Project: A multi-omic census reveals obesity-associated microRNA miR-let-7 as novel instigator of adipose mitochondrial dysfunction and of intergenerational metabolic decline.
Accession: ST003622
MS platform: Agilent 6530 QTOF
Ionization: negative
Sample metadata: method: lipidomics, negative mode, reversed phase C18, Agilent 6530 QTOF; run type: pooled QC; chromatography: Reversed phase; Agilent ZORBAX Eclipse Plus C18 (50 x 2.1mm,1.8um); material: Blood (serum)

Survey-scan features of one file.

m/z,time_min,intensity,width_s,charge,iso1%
216.936,0.13,2.1e3,13,-,-
423.150,0.13,1.4e3,3,-,-
1040.038,0.13,1.3e3,3,-,-
219.007,0.14,1.4e3,5,-,-
113.071,0.15,2.8e3,6,-,-
415.307,0.16,1.3e3,12,-,-
283.036,0.17,1.4e3,6,-,-
195.085,0.17,1.3e3,7,-,-
256.238,0.18,1.2e3,9,-,-
146.972,0.19,1.5e3,7,-,-
475.214,0.21,1.5e3,5,1,36
138.020,0.21,1.6e3,12,-,-
475.209,0.21,1.4e3,6,1,38
482.148,0.22,1.5e3,5,-,-
489.278,0.23,1.2e3,6,-,-
305.215,0.23,1.2e3,3,-,-
155.003,0.24,1.8e3,9,-,-
403.121,0.25,1.2e3,11,-,-
217.122,0.26,2.0e3,2,-,-
300.008,0.26,1.1e3,5,-,-
1036.341,0.34,1.1e3,3,-,-
113.071,0.36,2.3e3,6,-,-
958.970,0.45,3.0e3,28,-,-
982.989,0.55,2.2e3,27,-,-
113.071,0.63,2.7e3,6,-,-
1040.034,0.75,2.6e3,3,-,-
1336.758,0.75,2.4e3,4,-,-
255.011,0.75,2.0e3,6,-,-
578.867,0.75,1.4e3,2,-,-
714.843,0.75,1.3e3,2,-,-
986.795,0.75,1.1e3,2,-,-
197.963,0.76,2.7e3,12,-,-
421.157,0.77,2.7e3,5,-,-
456.994,0.77,1.5e3,6,-,-
291.007,0.77,1.4e3,2,-,-
397.226,0.77,1.3e3,2,-,-
621.000,0.77,1.2e3,6,-,-
224.025,0.78,2.5e3,5,-,-
871.515,0.78,2.3e3,2,1,53
218.931,0.78,2.3e3,4,-,-
